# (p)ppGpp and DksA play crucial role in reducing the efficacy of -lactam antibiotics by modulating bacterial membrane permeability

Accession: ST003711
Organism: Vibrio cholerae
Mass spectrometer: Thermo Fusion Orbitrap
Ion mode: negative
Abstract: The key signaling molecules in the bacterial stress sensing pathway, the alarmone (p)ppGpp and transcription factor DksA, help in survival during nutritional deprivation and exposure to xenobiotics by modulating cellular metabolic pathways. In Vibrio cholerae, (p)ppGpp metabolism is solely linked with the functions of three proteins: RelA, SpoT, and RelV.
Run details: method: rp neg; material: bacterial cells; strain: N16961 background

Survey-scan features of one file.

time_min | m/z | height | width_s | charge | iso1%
5.84 | 223.963 | 5.1e3 | 75 | - | -
5.84 | 146.046 | 4.1e3 | 28 | - | -
5.84 | 122.894 | 3.5e3 | 18 | - | -
5.84 | 139.040 | 3.2e3 | 14 | - | -
5.87 | 90.992 | 1.4e4 | 12 | - | -
5.87 | 114.990 | 6.7e3 | 9 | - | -
5.87 | 393.894 | 4.4e3 | 32 | - | -
5.87 | 222.950 | 4.1e3 | 43 | - | -
5.87 | 169.087 | 3.3e3 | 20 | - | -
5.87 | 342.948 | 2.6e3 | 18 | - | -
5.90 | 116.035 | 2.9e4 | 27 | - | -
5.90 | 275.906 | 1.0e4 | 246 | - | -
5.90 | 113.061 | 6.2e3 | 160 | - | -
5.90 | 269.212 | 3.7e3 | 21 | - | -
5.92 | 273.034 | 7.0e3 | 11 | - | -
5.92 | 547.857 | 5.4e3 | 32 | - | -
5.92 | 176.960 | 4.4e3 | 16 | - | -
5.92 | 126.979 | 4.1e3 | 14 | - | -
5.92 | 249.905 | 3.9e3 | 16 | - | -
5.95 | 137.024 | 2.5e4 | 11 | - | -
5.95 | 68.996 | 3.9e3 | 18 | - | -
5.95 | 417.900 | 3.7e3 | 27 | - | -
5.95 | 73.029 | 3.6e3 | 16 | - | -
5.95 | 878.176 | 3.2e3 | 18 | - | -
5.98 | 152.978 | 1.9e4 | 209 | - | -
5.98 | 191.930 | 4.1e3 | 35 | - | -
5.98 | 140.035 | 3.3e3 | 21 | - | -
6.01 | 130.944 | 3.1e4 | 113 | - | -
6.01 | 91.014 | 1.8e4 | 14 | - | -
6.01 | 578.869 | 4.2e3 | 46 | - | -
6.01 | 111.009 | 3.8e3 | 9 | - | -
6.01 | 146.943 | 3.4e3 | 18 | - | -
6.01 | 315.878 | 3.3e3 | 44 | - | -
6.01 | 95.025 | 2.8e3 | 21 | - | -
6.04 | 139.076 | 2.8e4 | 18 | - | -
6.04 | 90.994 | 1.3e4 | 14 | - | -
6.04 | 154.933 | 4.1e3 | 30 | - | -
6.04 | 498.916 | 4.1e3 | 43 | - | -
6.04 | 289.934 | 3.7e3 | 12 | - | -
6.04 | 439.587 | 3.3e3 | 9 | - | -
6.04 | 101.941 | 3.3e3 | 23 | - | -
6.04 | 292.987 | 3.3e3 | 9 | - | -
6.07 | 806.133 | 1.1e4 | 7 | - | -
6.07 | 112.004 | 3.9e3 | 48 | - | -
6.07 | 128.878 | 3.8e3 | 39 | - | -
6.07 | 307.896 | 3.7e3 | 37 | - | -
6.07 | 201.113 | 3.4e3 | 12 | - | -
6.07 | 622.120 | 3.1e3 | 14 | - | -
6.07 | 299.924 | 2.8e3 | 16 | - | -
6.10 | 96.969 | 3.3e4 | 106 | - | -
6.10 | 91.014 | 1.8e4 | 12 | - | -
6.10 | 232.945 | 4.0e3 | 18 | - | -
6.13 | 356.920 | 4.5e3 | 14 | - | -
6.13 | 644.851 | 3.1e3 | 19 | - | -
6.13 | 187.873 | 2.6e3 | 9 | - | -
6.16 | 188.933 | 9.0e3 | 305 | - | -
6.16 | 302.991 | 4.8e3 | 80 | - | -
6.16 | 224.909 | 4.7e3 | 57 | - | -
6.16 | 344.911 | 4.5e3 | 14 | - | -
6.16 | 177.040 | 3.5e3 | 12 | - | -
6.16 | 607.157 | 3.5e3 | 12 | - | -
6.16 | 615.845 | 3.1e3 | 27 | - | -
6.16 | 234.912 | 2.9e3 | 43 | - | -
6.16 | 88.988 | 2.6e3 | 16 | - | -
6.19 | 155.071 | 5.4e3 | 176 | - | -
6.19 | 150.999 | 3.9e3 | 18 | - | -
6.19 | 375.844 | 3.0e3 | 27 | - | -
6.19 | 185.118 | 2.8e3 | 11 | - | -
6.22 | 136.863 | 8.5e3 | 16 | - | -
6.22 | 219.952 | 6.4e3 | 204 | - | -
6.22 | 159.986 | 4.2e3 | 7 | - | -
6.22 | 428.872 | 3.3e3 | 23 | - | -
6.25 | 134.047 | 3.2e4 | 66 | - | -
6.25 | 598.161 | 2.5e4 | 7 | 2 | 37
6.25 | 139.040 | 4.0e3 | 19 | - | -
6.25 | 453.868 | 3.9e3 | 44 | - | -
6.25 | 297.901 | 3.4e3 | 16 | - | -
6.28 | 165.019 | 2.9e4 | 14 | - | -
6.28 | 201.077 | 4.5e3 | 34 | - | -
6.28 | 377.006 | 4.3e3 | 23 | - | -
6.28 | 324.943 | 4.2e3 | 9 | - | -
6.28 | 617.225 | 3.1e3 | 39 | - | -
6.31 | 438.874 | 5.2e3 | 51 | - | -
6.31 | 324.881 | 4.7e3 | 34 | - | -
6.31 | 284.925 | 4.4e3 | 12 | - | -
6.31 | 172.098 | 4.4e3 | 14 | - | -
6.31 | 230.900 | 3.9e3 | 21 | - | -
6.31 | 195.811 | 3.4e3 | 14 | - | -
6.31 | 269.212 | 3.2e3 | 25 | - | -
6.34 | 427.220 | 7.4e3 | 9 | - | -
6.34 | 147.970 | 4.8e3 | 128 | - | -
6.34 | 191.931 | 4.2e3 | 35 | - | -
6.34 | 330.899 | 3.4e3 | 12 | - | -
6.34 | 111.009 | 3.2e3 | 19 | - | -
6.37 | 616.687 | 2.0e4 | 7 | 2 | 56
6.37 | 114.990 | 7.8e3 | 48 | - | -
6.37 | 201.889 | 5.1e3 | 218 | - | -
6.37 | 222.950 | 4.2e3 | 23 | - | -
6.37 | 520.838 | 3.4e3 | 39 | - | -
6.37 | 88.988 | 3.1e3 | 25 | - | -
6.37 | 123.020 | 2.9e3 | 18 | - | -
6.37 | 148.939 | 2.6e3 | 18 | - | -
6.40 | 90.995 | 1.1e4 | 27 | - | -
6.40 | 229.937 | 3.9e3 | 55 | - | -
6.43 | 227.013 | 2.6e4 | 5 | - | -
6.43 | 192.993 | 8.6e3 | 147 | - | -
6.43 | 272.981 | 3.9e3 | 82 | - | -
6.43 | 88.012 | 3.7e3 | 43 | - | -
6.46 | 144.943 | 5.2e3 | 113 | - | -
6.46 | 174.829 | 5.1e3 | 51 | - | -
6.46 | 196.944 | 3.2e3 | 9 | - | -
6.46 | 269.838 | 3.1e3 | 12 | - | -
6.46 | 223.963 | 3.0e3 | 12 | - | -
6.46 | 142.992 | 2.9e3 | 16 | - | -
6.46 | 320.904 | 2.7e3 | 11 | - | -
6.49 | 536.885 | 5.4e3 | 23 | - | -
6.49 | 367.919 | 4.0e3 | 39 | - | -
6.49 | 186.929 | 2.8e3 | 16 | - | -
6.52 | 411.881 | 1.4e4 | 179 | - | -
6.52 | 433.837 | 4.5e3 | 32 | - | -
6.52 | 233.861 | 4.1e3 | 34 | - | -
6.54 | 121.029 | 3.1e4 | 225 | - | -
6.54 | 199.887 | 4.9e3 | 152 | - | -
6.54 | 140.035 | 4.1e3 | 14 | - | -
6.54 | 403.879 | 4.0e3 | 14 | - | -
6.54 | 203.937 | 3.2e3 | 19 | - | -
6.54 | 73.029 | 3.2e3 | 35 | - | -
6.54 | 156.067 | 2.7e3 | 23 | - | -
6.57 | 116.035 | 3.0e4 | 181 | - | -
6.57 | 163.040 | 8.9e3 | 30 | - | -
6.57 | 159.986 | 4.0e3 | 14 | - | -
6.57 | 206.989 | 3.4e3 | 25 | - | -
6.57 | 155.035 | 3.4e3 | 18 | - | -
6.57 | 160.844 | 3.0e3 | 25 | - | -
6.60 | 523.085 | 2.4e4 | 5 | - | -
6.60 | 358.198 | 1.0e4 | 7 | - | -
6.60 | 153.019 | 9.2e3 | 5 | - | -
6.60 | 372.902 | 4.9e3 | 92 | - | -
6.60 | 146.983 | 4.4e3 | 83 | - | -
6.60 | 622.120 | 4.2e3 | 11 | - | -
6.60 | 592.837 | 4.2e3 | 19 | - | -
6.60 | 303.896 | 3.4e3 | 30 | - | -
6.60 | 141.019 | 3.2e3 | 14 | - | -
6.60 | 185.118 | 3.0e3 | 14 | - | -
6.63 | 100.933 | 2.8e4 | 51 | - | -
6.63 | 113.000 | 1.0e4 | 19 | - | -
6.63 | 169.087 | 4.5e3 | 55 | - | -
6.66 | 136.863 | 7.6e3 | 19 | - | -
6.66 | 256.893 | 4.2e3 | 34 | - | -
6.66 | 146.046 | 4.2e3 | 30 | - | -
6.66 | 234.912 | 3.9e3 | 28 | - | -
6.66 | 128.878 | 3.8e3 | 11 | - | -
6.66 | 321.905 | 3.0e3 | 25 | - | -
6.66 | 130.957 | 3.0e3 | 21 | - | -
6.69 | 330.204 | 9.3e3 | 9 | - | -
6.69 | 302.899 | 5.7e3 | 48 | - | -
6.69 | 528.843 | 2.6e3 | 18 | - | -
6.72 | 100.933 | 3.0e4 | 11 | - | -
6.72 | 91.014 | 2.1e4 | 16 | - | -
6.72 | 311.159 | 1.5e4 | 7 | - | -
6.72 | 146.988 | 6.4e3 | 44 | - | -
6.72 | 100.004 | 3.8e3 | 51 | - | -
6.75 | 141.056 | 2.5e4 | 23 | - | -
6.75 | 230.956 | 2.2e4 | 225 | - | -
6.75 | 159.066 | 2.1e4 | 19 | - | -
6.75 | 90.774 | 4.6e3 | 74 | - | -
6.75 | 224.999 | 4.5e3 | 73 | - | -
6.75 | 243.947 | 3.9e3 | 64 | - | -
6.75 | 185.866 | 3.5e3 | 30 | - | -
6.75 | 435.906 | 3.4e3 | 19 | - | -
6.75 | 543.825 | 3.0e3 | 16 | - | -
6.75 | 548.874 | 2.6e3 | 25 | - | -
6.78 | 104.954 | 2.5e4 | 158 | - | -
6.78 | 90.993 | 1.6e4 | 19 | - | -
6.78 | 203.937 | 3.9e3 | 18 | - | -
6.78 | 101.941 | 3.9e3 | 37 | - | -
6.78 | 297.901 | 3.4e3 | 18 | - | -
6.78 | 150.947 | 3.1e3 | 25 | - | -
6.78 | 148.939 | 2.8e3 | 12 | - | -
6.81 | 201.077 | 3.8e3 | 12 | - | -
6.81 | 123.946 | 2.7e3 | 14 | - | -
6.84 | 173.549 | 5.7e3 | 16 | - | -
6.84 | 476.875 | 4.7e3 | 16 | - | -
6.84 | 666.842 | 4.0e3 | 23 | - | -
6.84 | 365.884 | 3.9e3 | 37 | - | -
6.84 | 377.006 | 3.3e3 | 16 | - | -
6.84 | 385.874 | 3.1e3 | 11 | - | -
6.87 | 181.977 | 5.0e3 | 94 | - | -
6.87 | 392.868 | 4.2e3 | 11 | - | -
6.87 | 485.887 | 4.1e3 | 50 | - | -
6.87 | 127.870 | 3.2e3 | 11 | - | -
6.90 | 343.894 | 9.0e3 | 197 | - | -
6.90 | 134.866 | 8.9e3 | 62 | - | -
6.90 | 230.900 | 4.5e3 | 32 | - | -
6.90 | 289.934 | 4.3e3 | 51 | - | -
6.90 | 243.899 | 3.9e3 | 16 | - | -
6.90 | 232.935 | 3.0e3 | 27 | - | -
6.93 | 344.183 | 1.6e4 | 9 | - | -
6.93 | 90.995 | 1.2e4 | 37 | - | -
6.93 | 211.918 | 8.0e3 | 227 | - | -
6.93 | 91.235 | 7.8e3 | 74 | - | -
6.93 | 150.999 | 3.9e3 | 12 | - | -
6.93 | 456.879 | 3.1e3 | 30 | - | -
6.96 | 91.014 | 1.5e4 | 9 | - | -
6.96 | 387.115 | 9.2e3 | 14 | - | -
6.96 | 326.209 | 6.0e3 | 18 | - | -
6.96 | 388.874 | 5.1e3 | 101 | - | -
6.96 | 159.982 | 4.0e3 | 51 | - | -
6.96 | 475.838 | 3.8e3 | 23 | - | -
6.96 | 254.939 | 3.7e3 | 14 | - | -
6.96 | 275.919 | 3.7e3 | 12 | - | -
6.96 | 146.944 | 3.5e3 | 16 | - | -
6.99 | 592.837 | 5.2e3 | 34 | - | -
6.99 | 656.886 | 4.6e3 | 12 | - | -
6.99 | 193.035 | 4.2e3 | 67 | - | -
6.99 | 177.040 | 3.4e3 | 19 | - | -
7.02 | 258.916 | 2.5e4 | 335 | - | -
7.02 | 363.120 | 1.8e4 | 5 | - | -
7.02 | 172.941 | 4.6e3 | 39 | - | -
7.02 | 201.113 | 4.2e3 | 25 | - | -
7.02 | 191.931 | 4.0e3 | 21 | - | -
7.02 | 243.947 | 3.9e3 | 11 | - | -
7.05 | 176.960 | 6.0e3 | 103 | - | -
7.05 | 218.963 | 3.2e3 | 30 | - | -
7.08 | 165.019 | 2.0e4 | 16 | - | -
7.08 | 162.940 | 5.3e3 | 149 | - | -
7.08 | 536.884 | 5.3e3 | 37 | - | -
7.08 | 192.959 | 4.9e3 | 66 | - | -
7.08 | 149.003 | 3.8e3 | 12 | - | -
7.08 | 244.972 | 3.8e3 | 12 | - | -
7.08 | 145.942 | 3.4e3 | 18 | - | -
7.08 | 589.842 | 3.3e3 | 25 | - | -
7.08 | 119.907 | 3.2e3 | 11 | - | -
7.08 | 136.040 | 2.7e3 | 16 | - | -
7.11 | 158.082 | 1.3e4 | 480 | - | -
7.11 | 154.014 | 1.2e4 | 30 | - | -
7.11 | 479.869 | 7.4e3 | 188 | - | -
7.11 | 225.927 | 6.4e3 | 179 | - | -
7.11 | 667.859 | 4.3e3 | 35 | - | -
7.11 | 193.952 | 4.0e3 | 18 | - | -
7.11 | 111.009 | 2.7e3 | 9 | - | -
7.14 | 330.204 | 1.7e4 | 11 | - | -
7.14 | 136.863 | 5.3e3 | 30 | - | -
7.14 | 187.934 | 4.5e3 | 60 | - | -
7.16 | 375.131 | 3.2e4 | 7 | - | -
7.16 | 207.012 | 3.0e4 | 11 | - | -
7.16 | 280.938 | 7.2e3 | 101 | - | -
7.16 | 460.856 | 6.6e3 | 58 | - | -
7.16 | 524.627 | 4.5e3 | 18 | - | -
7.19 | 90.993 | 1.6e4 | 14 | - | -
7.19 | 215.093 | 4.7e3 | 18 | - | -
7.19 | 233.861 | 4.4e3 | 21 | - | -
7.19 | 528.843 | 4.0e3 | 23 | - | -
7.19 | 392.868 | 3.7e3 | 12 | - | -
7.19 | 640.839 | 3.3e3 | 28 | - | -
7.19 | 223.840 | 3.2e3 | 23 | - | -
7.19 | 112.971 | 2.4e3 | 14 | - | -
7.22 | 212.979 | 1.2e4 | 90 | - | -
7.22 | 135.031 | 4.2e3 | 50 | - | -
7.22 | 269.838 | 3.9e3 | 18 | - | -
7.22 | 143.108 | 3.5e3 | 32 | - | -
7.25 | 172.098 | 2.1e4 | 7 | - | -
7.25 | 131.071 | 2.0e4 | 32 | - | -
7.25 | 339.878 | 4.1e3 | 11 | - | -
7.25 | 160.844 | 3.9e3 | 14 | - | -
7.25 | 213.113 | 3.8e3 | 14 | - | -
7.25 | 387.877 | 3.3e3 | 30 | - | -
7.28 | 168.989 | 2.5e4 | 105 | - | -
7.28 | 174.829 | 4.5e3 | 23 | - | -
7.28 | 76.988 | 4.3e3 | 105 | - | -
7.28 | 191.932 | 4.1e3 | 25 | - | -
7.28 | 410.884 | 3.9e3 | 11 | - | -
7.31 | 167.035 | 9.2e3 | 12 | - | -
7.31 | 262.912 | 4.0e3 | 39 | - | -
7.31 | 617.226 | 3.5e3 | 71 | - | -
7.34 | 170.833 | 2.1e4 | 310 | - | -
7.34 | 112.999 | 1.7e4 | 156 | - | -
7.34 | 884.511 | 1.1e4 | 7 | - | -
7.34 | 177.040 | 4.5e3 | 14 | - | -
7.34 | 222.950 | 4.2e3 | 41 | - | -
7.34 | 256.893 | 4.0e3 | 32 | - | -
7.37 | 171.103 | 7.1e3 | 35 | - | -
7.37 | 210.950 | 4.3e3 | 28 | - | -
7.37 | 232.945 | 4.3e3 | 44 | - | -
7.37 | 464.879 | 3.7e3 | 16 | - | -
7.40 | 140.986 | 1.5e4 | 289 | - | -
7.40 | 185.082 | 9.2e3 | 209 | - | -
7.40 | 218.934 | 3.9e3 | 12 | - | -
7.43 | 268.083 | 3.0e4 | 14 | 1 | 13
7.43 | 135.902 | 4.5e3 | 16 | - | -
7.43 | 234.984 | 4.1e3 | 23 | - | -
7.46 | 90.993 | 2.1e4 | 25 | - | -
7.46 | 712.843 | 1.8e4 | 5 | - | -
7.46 | 147.963 | 1.2e4 | 238 | - | -
7.46 | 492.899 | 4.9e3 | 19 | - | -
7.46 | 136.040 | 3.8e3 | 18 | - | -
7.49 | 143.071 | 1.2e4 | 308 | - | -
7.49 | 424.912 | 6.1e3 | 48 | - | -
7.49 | 173.118 | 5.0e3 | 64 | - | -
7.49 | 644.851 | 4.7e3 | 53 | - | -
7.52 | 222.984 | 5.0e3 | 69 | - | -
7.52 | 344.911 | 5.0e3 | 110 | - | -
7.52 | 536.885 | 4.8e3 | 18 | - | -
7.52 | 151.040 | 4.3e3 | 27 | - | -
7.52 | 438.874 | 4.3e3 | 28 | - | -
7.52 | 270.971 | 3.6e3 | 16 | - | -
7.55 | 134.047 | 3.3e4 | 147 | - | -
7.55 | 154.974 | 3.0e4 | 168 | - | -
7.55 | 231.944 | 1.1e4 | 174 | - | -
7.55 | 213.016 | 8.6e3 | 58 | - | -
7.55 | 229.937 | 4.4e3 | 34 | - | -
7.55 | 119.907 | 4.1e3 | 11 | - | -
7.55 | 105.019 | 4.0e3 | 11 | - | -
7.55 | 221.903 | 3.9e3 | 21 | - | -
7.58 | 179.035 | 8.5e3 | 21 | - | -
7.58 | 90.774 | 7.4e3 | 23 | - | -
7.58 | 417.900 | 4.8e3 | 99 | - | -
7.58 | 279.867 | 4.0e3 | 11 | - | -
7.61 | 264.992 | 6.7e3 | 34 | - | -
7.61 | 91.235 | 6.5e3 | 23 | - | -
7.61 | 118.992 | 5.2e3 | 160 | - | -
7.61 | 283.021 | 4.4e3 | 16 | - | -
7.61 | 413.881 | 3.7e3 | 21 | - | -
7.64 | 228.994 | 1.4e4 | 53 | - | -
7.64 | 245.984 | 7.0e3 | 44 | - | -
7.64 | 127.001 | 4.6e3 | 99 | - | -
7.64 | 135.031 | 4.2e3 | 25 | - | -
7.67 | 233.155 | 1.2e4 | 286 | - | -
7.67 | 199.098 | 8.0e3 | 34 | - | -
7.67 | 230.900 | 5.1e3 | 34 | - | -
7.67 | 355.004 | 4.0e3 | 12 | - | -
7.70 | 148.970 | 1.9e4 | 298 | - | -
7.70 | 521.855 | 5.8e3 | 73 | - | -
7.70 | 367.919 | 4.8e3 | 32 | - | -
7.70 | 136.863 | 4.3e3 | 25 | - | -
7.70 | 306.924 | 3.6e3 | 12 | - | -
7.73 | 188.998 | 1.1e4 | 73 | - | -
7.73 | 384.862 | 1.1e4 | 138 | - | -
7.73 | 285.001 | 9.7e3 | 55 | - | -
7.73 | 264.935 | 7.6e3 | 176 | - | -
7.73 | 236.979 | 6.3e3 | 21 | - | -
7.73 | 453.868 | 6.3e3 | 48 | - | -
7.73 | 126.979 | 5.3e3 | 90 | - | -
7.73 | 327.859 | 4.8e3 | 30 | - | -
7.76 | 219.031 | 1.1e4 | 11 | - | -
7.76 | 233.002 | 9.4e3 | 18 | - | -
7.76 | 290.971 | 4.2e3 | 14 | - | -
7.76 | 141.868 | 3.4e3 | 16 | - | -
7.78 | 138.020 | 2.7e4 | 11 | - | -
7.78 | 358.199 | 2.2e4 | 5 | - | -
7.78 | 195.064 | 1.5e4 | 7 | - | -
7.78 | 196.984 | 1.1e4 | 62 | - | -
7.78 | 400.910 | 7.1e3 | 73 | - | -
7.78 | 187.934 | 6.2e3 | 55 | - | -
7.78 | 347.135 | 5.4e3 | 7 | - | -
7.78 | 589.843 | 4.7e3 | 34 | - | -
7.78 | 566.903 | 4.1e3 | 23 | - | -
7.81 | 514.325 | 1.9e4 | 5 | - | -
7.81 | 90.995 | 1.3e4 | 18 | - | -
7.81 | 200.998 | 6.4e3 | 73 | - | -
7.81 | 392.183 | 6.4e3 | 7 | - | -
7.81 | 178.994 | 5.3e3 | 43 | - | -
7.81 | 656.886 | 5.1e3 | 46 | - | -
7.81 | 667.859 | 4.8e3 | 14 | - | -
7.81 | 146.944 | 3.5e3 | 19 | - | -
7.84 | 90.994 | 1.2e4 | 41 | - | -
7.84 | 204.957 | 1.0e4 | 147 | - | -
7.84 | 157.087 | 9.7e3 | 80 | - | -
7.84 | 332.922 | 8.0e3 | 183 | - | -
7.84 | 598.854 | 7.4e3 | 163 | - | -
7.84 | 260.005 | 6.4e3 | 51 | - | -
7.84 | 261.000 | 5.6e3 | 27 | - | -
7.84 | 229.010 | 5.3e3 | 28 | - | -
7.84 | 644.852 | 4.7e3 | 18 | - | -
7.84 | 349.912 | 4.7e3 | 170 | - | -
7.84 | 103.976 | 3.8e3 | 14 | - | -
7.87 | 214.953 | 6.2e3 | 69 | - | -
7.87 | 447.919 | 5.5e3 | 92 | - | -
7.87 | 150.999 | 5.4e3 | 55 | - | -
7.87 | 314.991 | 3.9e3 | 14 | - | -
7.90 | 199.000 | 1.3e4 | 34 | - | -
7.90 | 269.006 | 8.3e3 | 82 | - | -
7.90 | 118.992 | 6.1e3 | 34 | - | -
7.90 | 424.912 | 5.9e3 | 21 | - | -
7.90 | 147.030 | 5.5e3 | 11 | - | -
7.90 | 200.920 | 3.7e3 | 46 | - | -
7.93 | 160.976 | 1.7e4 | 254 | - | -
7.93 | 168.030 | 8.9e3 | 12 | - | -
7.93 | 127.076 | 7.2e3 | 11 | - | -
7.96 | 191.014 | 1.0e4 | 60 | - | -
7.96 | 242.990 | 9.0e3 | 57 | - | -
7.96 | 224.999 | 8.1e3 | 66 | - | -
7.96 | 236.999 | 6.1e3 | 74 | - | -
7.96 | 172.958 | 6.0e3 | 129 | - | -
7.96 | 249.905 | 5.6e3 | 119 | - | -
7.96 | 348.993 | 5.1e3 | 9 | - | -
7.99 | 269.103 | 2.4e4 | 11 | - | -
7.99 | 286.996 | 2.3e4 | 55 | - | -
7.99 | 91.014 | 1.7e4 | 25 | - | -
7.99 | 208.937 | 1.3e4 | 184 | - | -
